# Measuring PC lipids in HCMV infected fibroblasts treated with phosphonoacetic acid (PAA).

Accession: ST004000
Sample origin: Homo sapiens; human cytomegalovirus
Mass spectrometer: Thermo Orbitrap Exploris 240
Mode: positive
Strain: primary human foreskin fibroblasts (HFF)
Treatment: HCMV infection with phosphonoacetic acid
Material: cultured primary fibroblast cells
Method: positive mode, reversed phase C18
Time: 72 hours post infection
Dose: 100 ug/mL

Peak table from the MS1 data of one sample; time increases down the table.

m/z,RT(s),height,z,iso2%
907.2595,1232,8.1e4,-,-
520.4359,1232,7.1e4,-,-
496.4199,1233,1.1e5,-,-
512.4155,1233,1.0e5,-,-
216.1958,1235,8.0e4,-,-
262.1517,1235,6.6e4,-,-
453.3667,1236,1.1e5,-,-
574.9025,1238,7.5e4,-,-
779.5564,1239,6.9e4,-,-
234.1852,1240,7.9e4,-,-
221.1172,1240,7.6e4,-,-
489.3127,1241,8.9e4,-,-
724.5336,1241,8.1e4,-,-
589.1900,1241,7.2e4,-,-
431.2374,1241,6.9e4,-,-
304.2287,1243,6.7e4,-,-
558.4515,1244,1.0e5,-,-
453.4778,1244,8.7e4,-,-
215.2199,1244,6.9e4,-,-
438.3787,1245,8.1e4,-,-
462.3577,1245,7.2e4,-,-
468.3892,1245,6.4e4,-,-
274.2740,1246,1.2e5,-,-
476.3734,1248,8.1e4,-,-
584.4728,1248,7.2e4,-,-
733.4521,1248,7.0e4,-,-
556.2543,1248,6.7e4,-,-
724.5343,1248,6.7e4,-,-
318.2445,1249,1.4e5,-,-
654.3133,1250,1.3e5,-,-
614.4832,1250,9.8e4,-,-
213.2042,1250,7.9e4,-,-
377.9962,1251,6.5e4,-,-
560.4306,1252,2.1e5,-,-
593.5977,1252,8.0e4,-,-
872.6508,1253,9.6e4,-,-
468.8430,1253,7.1e4,-,-
707.4907,1254,1.2e5,-,-
419.3158,1254,7.2e4,-,-
530.8689,1255,1.2e5,-,-
211.1936,1255,8.1e4,-,-
546.4151,1256,2.0e5,-,-
472.4360,1256,1.8e5,-,-
550.2586,1256,9.1e4,-,-
236.1725,1256,8.3e4,-,-
574.4468,1256,8.1e4,-,-
699.2556,1257,8.2e4,-,-
712.4865,1257,8.0e4,-,-
300.0721,1258,7.8e4,-,-
709.8750,1258,7.2e4,-,-
507.4240,1259,6.2e4,-,-
596.6089,1260,8.2e4,-,-
266.2227,1260,8.0e4,-,-
556.2549,1260,7.7e4,-,-
566.8882,1260,7.3e4,-,-
216.1957,1261,9.1e4,-,-
658.5103,1261,6.5e4,-,-
297.2188,1262,2.0e5,-,-
738.5494,1262,9.2e4,-,-
447.3467,1262,8.3e4,-,-
592.4565,1262,6.5e4,-,-
226.1995,1263,1.1e5,-,-
530.4202,1263,7.5e4,-,-
212.2009,1264,3.9e5,-,-
423.3259,1264,1.2e5,-,-
237.1961,1264,9.4e4,-,-
559.4933,1264,8.3e4,-,-
468.8162,1264,8.1e4,-,-
677.3896,1264,7.1e4,-,-
304.2286,1265,8.3e4,-,-
610.6243,1265,7.4e4,-,-
285.1539,1266,1.9e5,-,-
691.4050,1266,8.4e4,-,-
468.3888,1266,7.0e4,-,-
581.8298,1267,1.2e5,-,-
680.7032,1267,1.0e5,-,-
724.5339,1267,6.5e4,-,-
431.2377,1267,6.2e4,-,-
699.2558,1268,8.1e4,-,-
822.6507,1268,6.2e4,-,-
862.6474,1269,1.1e5,-,-
726.5020,1269,1.1e5,-,-
544.1376,1269,7.6e4,-,-
805.5499,1270,1.7e5,-,-
562.4469,1270,8.5e4,-,-
533.4027,1270,8.0e4,-,-
574.9021,1271,8.7e4,-,-
510.0519,1271,8.5e4,-,-
236.1726,1271,6.9e4,-,-
209.1648,1271,6.7e4,-,-
295.9565,1271,6.7e4,-,-
778.5897,1272,1.0e5,-,-
518.3838,1273,1.8e5,-,-
779.5929,1274,8.8e4,-,-
489.3131,1274,8.7e4,-,-
217.1070,1274,7.7e4,-,-
208.2060,1274,6.7e4,-,-
687.2019,1274,6.5e4,-,-
379.0139,1275,1.1e5,-,-
410.7880,1276,1.1e5,-,-
